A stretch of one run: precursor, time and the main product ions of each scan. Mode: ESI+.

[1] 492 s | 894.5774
peak_mz INTENSITY
510.488 1000
528.498 416
284.296 254
266.284 224
244.227 106
492.478 86
671.522 62
686.522 62
95.086 45
758.592 40
254.284 39
81.070 33
91.903 28
109.101 27
318.208 24
878.031 24
474.153 24
611.765 23

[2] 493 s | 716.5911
peak_mz INTENSITY
629.513 1000
716.583 411
642.545 300
561.489 97
91.904 69
211.049 42
83.086 42
441.930 36
174.940 34
293.708 33
337.715 32
297.049 31
263.907 31

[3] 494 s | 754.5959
peak_mz INTENSITY
667.528 1000
754.597 465
680.559 333
565.516 52
392.352 39
365.309 22
282.350 22
429.029 20

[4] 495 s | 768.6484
peak_mz INTENSITY
710.593 1000
236.150 491
472.367 193
144.102 105
474.379 98
454.355 95
579.531 93
456.369 82
508.507 70
681.543 66
500.396 52
672.657 46
581.355 38
176.784 37

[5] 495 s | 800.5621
peak_mz INTENSITY
732.575 1000
645.506 925
658.537 174
91.903 64
779.363 49
719.580 46
163.850 41
389.267 40
729.088 40
391.285 39
354.112 37
302.868 36
519.579 36

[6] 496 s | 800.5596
peak_mz INTENSITY
732.576 1000
645.508 874
658.537 156
117.911 40
424.995 38
266.969 37
113.060 36
102.001 34

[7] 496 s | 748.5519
peak_mz INTENSITY
661.483 1000
748.551 698
627.498 549
236.150 358
140.069 345
686.574 115
91.904 112
186.052 72
534.568 70

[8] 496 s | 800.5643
peak_mz INTENSITY
732.576 1000
645.506 873
658.540 222
113.060 48
550.815 47
769.947 45
417.063 44

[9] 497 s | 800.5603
peak_mz INTENSITY
732.576 1000
645.508 927
658.532 188
113.060 68
389.270 55
391.281 53
310.886 43
532.877 43
546.596 39
80.914 38
379.993 37
194.137 36
87.993 36
124.949 35
178.898 35
109.094 35

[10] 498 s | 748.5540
peak_mz INTENSITY
661.483 1000
748.562 675
627.498 548
140.069 350
236.150 277
282.279 107
572.526 87
554.514 87
686.571 86
91.907 73
186.053 57
536.504 55
91.902 55
293.352 53
423.958 51
84.905 43

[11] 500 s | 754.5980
peak_mz INTENSITY
667.528 1000
754.599 515
680.559 328
565.519 87
91.903 31
578.560 27
607.876 25
619.289 25
642.695 24
523.113 23
95.086 23
118.086 21

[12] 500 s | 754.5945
peak_mz INTENSITY
667.529 1000
754.599 623
680.559 369
565.519 76
236.149 53
252.145 36
710.605 29
91.907 28
198.973 27
197.811 23
287.064 23

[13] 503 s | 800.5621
peak_mz INTENSITY
645.506 1000
732.576 872
658.539 165
91.905 73
113.060 66
391.284 64
695.981 47
287.724 46
263.725 43
335.753 41
234.835 40

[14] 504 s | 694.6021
peak_mz INTENSITY
458.385 1000
694.599 938
541.158 112
597.225 102
653.282 102
144.102 58
99.026 58
236.151 54
329.098 53
97.101 49
129.102 35
353.004 34
84.081 31
409.063 31
162.112 31
115.087 30
638.959 29
485.098 26

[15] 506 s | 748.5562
peak_mz INTENSITY
661.480 1000
748.552 816
627.496 690
140.068 564
236.149 337
686.579 114
389.266 88
186.053 85
464.002 66
743.072 65
319.060 58
671.908 58
82.988 50

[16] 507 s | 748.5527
peak_mz INTENSITY
661.482 1000
748.553 884
627.496 612
140.069 410
236.150 219
389.265 101
144.102 76
686.569 76
636.045 70
247.717 65
498.370 62
212.209 57
228.790 55

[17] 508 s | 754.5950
peak_mz INTENSITY
667.528 1000
754.599 516
680.559 317
565.520 71
91.905 47
253.148 34
544.627 26
223.048 25
424.199 25
138.078 20

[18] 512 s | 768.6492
peak_mz INTENSITY
710.594 1000
236.149 472
579.537 145
472.364 120
474.378 119
456.371 117
144.102 114
681.540 76
500.393 49
454.354 48
95.086 40
386.394 37
211.756 32
228.196 30
167.870 30
171.119 30
92.990 27

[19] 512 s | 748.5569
peak_mz INTENSITY
661.481 1000
627.496 896
748.554 704
140.068 493
236.150 246
389.268 121
686.565 91
164.921 86
186.053 82
391.278 80
144.102 77
664.876 66
91.902 57
121.055 51
76.010 48

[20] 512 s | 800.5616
peak_mz INTENSITY
645.507 1000
732.575 853
658.536 211
389.269 84
91.904 77
236.149 57
391.282 47
596.147 44
750.718 40
193.852 38

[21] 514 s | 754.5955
peak_mz INTENSITY
667.528 1000
754.600 575
680.557 298
236.150 43
499.383 42
565.519 41
252.145 36
452.316 32
197.794 29
363.050 28
254.767 27
201.932 26

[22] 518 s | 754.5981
peak_mz INTENSITY
667.528 1000
754.600 495
680.560 279
565.516 81
252.145 47
543.479 46
177.164 43
392.351 36
91.906 35
205.196 32
163.149 30
624.831 30
91.902 29
123.117 26
170.847 24

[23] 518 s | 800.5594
peak_mz INTENSITY
645.508 1000
732.576 899
658.531 206
113.060 65
391.284 51
732.450 51
91.902 47
95.086 40
338.679 39

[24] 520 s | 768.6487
peak_mz INTENSITY
710.594 1000
236.150 550
472.361 185
474.379 152
768.638 127
144.102 99
579.533 91
681.539 91
454.354 73
456.369 44
694.573 38
162.113 37
504.392 37
91.902 34
629.203 27
616.862 26
108.858 21

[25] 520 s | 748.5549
peak_mz INTENSITY
627.496 1000
661.484 947
140.068 840
748.554 817
236.149 316
389.269 126
686.569 105
391.282 88
631.491 82
498.375 68
534.482 66
91.907 64
416.084 58
743.682 54
736.203 53
106.102 47
102.962 44
99.017 42

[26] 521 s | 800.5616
peak_mz INTENSITY
645.508 1000
732.575 968
658.540 201
113.060 78
391.282 62
389.267 56
85.029 46
713.518 30
446.994 25
628.257 25
679.537 23
410.702 22
236.149 22

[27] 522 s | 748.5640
peak_mz INTENSITY
627.497 1000
661.483 919
748.559 872
140.068 720
236.150 249
686.571 157
391.282 132
627.402 81
389.268 79
144.102 74
593.534 65
459.819 58
480.371 58
164.046 55
447.204 54
505.785 53
523.554 49
508.702 49

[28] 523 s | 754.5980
peak_mz INTENSITY
667.529 1000
754.599 478
680.558 299
252.145 73
388.185 36
565.517 35
518.396 34
95.085 31
91.907 29
558.114 28
525.298 27
109.101 27
119.159 24
695.577 24
253.147 24
257.319 24
102.052 20

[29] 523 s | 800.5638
peak_mz INTENSITY
732.576 1000
645.506 919
658.538 259
389.268 87
713.518 81
113.060 79
91.902 64
391.282 59
209.092 52
369.302 51
85.029 50
561.386 45
79.054 39
83.965 38
82.901 36

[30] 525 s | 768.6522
peak_mz INTENSITY
710.594 1000
236.150 564
472.363 173
474.381 127
579.535 103
144.102 101
456.368 94
454.352 88
681.546 73
500.393 51
95.085 47
350.224 37
149.197 33
700.722 31
350.177 27
84.120 25
104.966 25

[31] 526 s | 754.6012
peak_mz INTENSITY
667.528 1000
754.602 519
680.558 299
565.518 78
252.145 63
667.413 52
710.596 48
253.148 48
236.150 47
95.086 35
326.145 33
309.671 30
128.825 29

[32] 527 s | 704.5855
peak_mz INTENSITY
617.512 1000
704.581 494
630.543 408
510.489 121
549.490 33
284.296 26
630.643 23
266.285 22
528.503 21
109.101 21
95.086 20

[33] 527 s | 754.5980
peak_mz INTENSITY
667.527 1000
754.599 615
680.562 292
565.524 59
252.145 50
253.147 48
641.092 39
129.840 31

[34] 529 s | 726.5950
peak_mz INTENSITY
726.589 1000
252.145 738
488.359 265
490.374 220
118.086 211
470.349 190
472.365 140
236.149 80
426.359 56
516.390 48
91.907 40
428.375 39
350.937 37
95.086 36
91.902 34
458.948 34
111.118 29

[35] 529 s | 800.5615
peak_mz INTENSITY
645.505 1000
732.574 803
658.536 158
713.518 124
389.267 98
391.281 97
236.148 66
507.072 57
178.840 56
113.060 55
235.883 51
82.904 50
230.864 49

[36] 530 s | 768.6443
peak_mz INTENSITY
710.594 1000
236.149 488
474.382 143
579.532 124
681.539 114
472.364 103
144.102 99
454.352 73
456.371 73
95.086 35
500.392 35
109.102 34
162.112 34
81.070 31
438.095 27
276.176 27

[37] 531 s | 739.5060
peak_mz INTENSITY
739.505 1000
237.153 229
236.150 222
592.456 162
238.155 148
610.468 87
574.442 66
477.386 58
476.387 57
502.401 50
501.397 48
474.373 46
144.103 45
239.158 38
170.043 35
484.390 33
473.366 32
453.261 32

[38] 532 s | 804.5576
peak_mz INTENSITY
717.491 1000
349.199 248
804.563 224
461.249 148
578.518 73
730.521 73
179.942 40
293.961 39
509.743 38
686.842 38
632.557 37
612.614 37
471.309 35
385.916 35
254.856 33

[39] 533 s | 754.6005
peak_mz INTENSITY
667.529 1000
754.609 552
680.557 395
565.520 128
91.902 58
677.329 53
720.211 49
583.503 47
173.941 46
304.135 45
253.151 43
118.916 38

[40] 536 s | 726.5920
peak_mz INTENSITY
726.592 1000
252.145 716
118.087 228
490.375 185
488.360 184
470.347 171
472.363 159
236.150 91
426.353 67
538.243 54
108.083 53
219.243 49
177.955 46
94.007 46
210.767 46
164.906 44
144.978 44

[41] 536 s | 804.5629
peak_mz INTENSITY
717.489 1000
349.200 226
804.560 137
461.252 76
730.515 63
741.172 54
379.781 48
270.065 48
86.105 44
94.972 39

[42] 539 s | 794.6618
peak_mz INTENSITY
736.608 1000
236.149 590
500.395 135
474.380 131
472.362 102
456.370 76
498.381 74
91.907 65
762.631 63
482.384 58
144.102 53
91.901 45
480.368 45
775.693 40
454.355 39
213.750 32
429.467 31
81.110 30

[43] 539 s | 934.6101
peak_mz INTENSITY
550.520 1000
568.530 330
324.326 241
306.316 238
244.228 134
532.512 86
95.086 52
81.070 45
109.101 44
83.086 34
91.905 28
121.101 24
97.101 23
726.547 23
294.318 21

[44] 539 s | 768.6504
peak_mz INTENSITY
710.594 1000
236.150 605
474.380 196
472.363 129
579.536 124
144.102 121
681.541 117
456.370 67
694.578 58
454.352 55
109.101 41
579.120 38
443.968 37
258.869 36
123.988 29
94.864 28
235.237 27

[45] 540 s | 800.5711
peak_mz INTENSITY
732.574 1000
645.508 932
713.518 153
658.535 136
679.526 108
113.060 89
724.714 80
140.068 78
646.622 68
315.905 67
236.149 66
389.265 65
391.283 61
261.304 57
241.094 55
263.282 54

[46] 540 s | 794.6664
peak_mz INTENSITY
736.609 1000
236.150 661
474.379 160
500.395 129
144.102 113
762.620 97
498.377 70
480.368 57
472.364 54
456.370 49
454.353 45
794.656 40
482.387 38
445.074 38
374.832 36
739.377 33
452.259 32
287.312 31

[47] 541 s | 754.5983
peak_mz INTENSITY
667.527 1000
754.605 538
680.563 344
565.522 136
91.905 126
252.144 87
622.796 66
284.091 62
392.349 61
250.036 59
104.018 56
328.819 55
163.968 52

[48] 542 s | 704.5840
peak_mz INTENSITY
617.512 1000
704.581 475
630.544 455
549.485 69
95.086 22
392.352 21

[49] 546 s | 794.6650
peak_mz INTENSITY
736.608 1000
236.150 600
474.379 149
500.395 89
498.380 85
144.102 83
480.368 73
354.362 53
762.624 50
605.536 50
472.358 49
456.370 45
442.358 45
606.988 43
755.327 42
606.064 38
83.069 36
78.054 33

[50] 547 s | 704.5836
peak_mz INTENSITY
617.512 1000
704.580 480
630.544 453
549.486 60
81.070 20
95.086 20

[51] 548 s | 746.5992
peak_mz INTENSITY
659.523 1000
746.604 797
460.400 492
672.557 228
113.060 100
659.419 64
459.926 45
720.150 44
95.049 40
85.028 40

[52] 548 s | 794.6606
peak_mz INTENSITY
736.609 1000
236.150 585
474.378 129
500.394 101
144.102 98
456.368 79
498.384 51
762.623 49
482.385 48
480.370 47
198.974 46
454.351 45
605.543 42
472.363 40
83.086 37
162.113 36
577.337 32
111.129 30

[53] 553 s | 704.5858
peak_mz INTENSITY
617.512 1000
630.544 489
704.581 454
549.487 74
81.070 21

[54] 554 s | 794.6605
peak_mz INTENSITY
736.609 1000
236.149 574
474.380 142
144.102 132
456.368 103
498.381 93
500.395 89
472.366 74
482.381 60
480.369 45
198.975 44
762.618 41
516.101 36
643.996 34
287.287 33

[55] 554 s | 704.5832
peak_mz INTENSITY
617.512 1000
704.580 502
630.544 416
549.487 90
81.070 23

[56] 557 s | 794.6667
peak_mz INTENSITY
736.609 1000
236.150 549
474.379 167
144.102 118
498.378 103
456.369 99
794.659 86
480.373 77
482.385 74
500.397 74
762.627 68
454.355 63
91.904 61
472.363 51
173.153 41
561.109 37
341.311 36
153.893 32

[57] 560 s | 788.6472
peak_mz INTENSITY
788.640 1000
236.150 874
633.504 294
720.577 262
524.391 144
144.102 131
500.396 131
498.382 117
526.414 95
91.904 71
480.366 62
162.112 53
646.535 50
482.387 46
701.554 38
266.842 36
295.986 36
183.860 34

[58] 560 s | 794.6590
peak_mz INTENSITY
736.608 1000
236.150 660
474.380 240
500.397 118
456.367 99
482.385 98
144.103 88
480.365 68
91.904 60
736.474 60
472.366 54
258.943 44
473.747 44
448.784 41
223.049 41
203.800 40
85.101 33
99.035 33

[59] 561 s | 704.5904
peak_mz INTENSITY
617.513 1000
704.581 457
630.544 452
549.488 231
95.086 55
81.070 50
109.101 41
97.101 23
630.439 22
83.086 21
135.117 21
85.101 20

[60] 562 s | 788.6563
peak_mz INTENSITY
236.149 1000
720.578 287
633.508 272
526.411 205
524.394 148
144.102 137
500.395 127
498.379 106
482.385 96
508.402 69
646.534 67
506.386 64
91.907 63
480.365 49
701.549 45
162.113 43
142.947 43
707.811 42

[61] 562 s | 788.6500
peak_mz INTENSITY
788.640 1000
236.150 842
720.576 338
633.507 271
144.102 135
526.411 117
524.397 99
500.394 95
498.378 94
646.536 79
480.368 78
506.383 74
482.384 73
508.404 55
701.554 49
162.112 44
354.209 33
201.193 30

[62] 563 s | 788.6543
peak_mz INTENSITY
236.150 1000
720.576 364
633.508 268
524.397 138
144.102 130
498.381 105
526.413 105
500.398 98
506.385 75
91.905 74
480.370 59
646.544 58
701.561 48
508.398 43
482.387 40
81.070 38
162.113 38
360.000 34

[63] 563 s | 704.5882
peak_mz INTENSITY
617.512 1000
704.581 404
630.545 403
549.488 275
95.086 65
81.070 42
109.101 31
97.101 25
83.086 25
123.117 24
121.101 20

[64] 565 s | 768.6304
peak_mz INTENSITY
681.543 1000
710.592 630
768.622 559
236.150 419
694.578 319
579.533 162
144.102 106
472.367 86
474.379 74
424.975 51
567.706 47
95.085 46
317.942 45
260.006 43
81.070 42
690.765 41
346.063 41
306.715 41

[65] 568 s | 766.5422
peak_mz INTENSITY
766.543 1000
590.512 355
577.519 120
95.086 27
91.904 21
236.150 17
120.966 16
109.102 16
97.101 15
81.070 14
164.008 12
237.153 11
632.525 11
572.508 10
83.086 9

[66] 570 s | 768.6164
peak_mz INTENSITY
681.543 1000
768.618 459
694.575 318
710.593 175
236.149 155
579.534 39
472.364 31
406.366 30
144.102 28
474.380 25
482.385 21

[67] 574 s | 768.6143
peak_mz INTENSITY
681.543 1000
768.614 444
694.574 327
710.591 78
236.150 78
579.537 39
406.365 33
724.622 21

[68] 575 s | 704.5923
peak_mz INTENSITY
617.512 1000
630.544 448
549.488 443
95.086 82
97.101 44
81.070 44
83.086 39
109.101 37
91.057 35
121.101 34
85.101 32
91.905 31
285.011 30
563.501 30
355.069 27
299.064 26
135.117 25
300.064 25

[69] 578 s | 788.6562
peak_mz INTENSITY
236.150 1000
720.577 373
633.507 327
144.102 166
524.399 151
500.396 102
498.382 98
506.385 78
646.538 77
480.369 77
482.387 75
526.410 65
508.404 63
162.113 43
113.060 42
692.193 40
85.028 39
81.070 38

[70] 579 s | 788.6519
peak_mz INTENSITY
236.150 1000
720.574 313
633.507 305
524.398 178
144.102 136
500.397 130
646.538 103
526.410 102
498.380 91
162.112 70
506.383 66
508.403 58
482.384 54
91.903 46
701.536 35
344.943 32
457.727 30
214.828 29

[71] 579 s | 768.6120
peak_mz INTENSITY
681.543 1000
768.613 422
694.575 319
710.595 46
236.150 42
406.365 24

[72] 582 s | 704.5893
peak_mz INTENSITY
617.513 1000
704.581 507
630.545 451
549.488 400
81.070 65
83.086 49
97.101 40
121.101 39
95.086 37
85.101 32
91.906 29
549.408 28
135.117 26
657.652 25
109.101 25
91.902 21
590.505 21
589.580 21

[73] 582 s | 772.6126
peak_mz INTENSITY
685.538 1000
772.608 656
698.570 178
195.004 135
417.299 71
113.060 46
587.644 37
403.281 37
85.029 35
91.902 34
456.331 34
91.907 34
608.123 32
726.039 30
356.674 25
84.067 24
95.085 22

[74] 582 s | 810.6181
peak_mz INTENSITY
723.554 1000
810.623 536
736.586 145
113.060 109
742.012 52
391.283 49
85.029 48
177.142 44

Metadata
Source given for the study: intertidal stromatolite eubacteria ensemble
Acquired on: Q Exactive
Preparation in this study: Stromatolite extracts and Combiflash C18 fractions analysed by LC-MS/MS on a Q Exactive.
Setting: intertidal pool
Data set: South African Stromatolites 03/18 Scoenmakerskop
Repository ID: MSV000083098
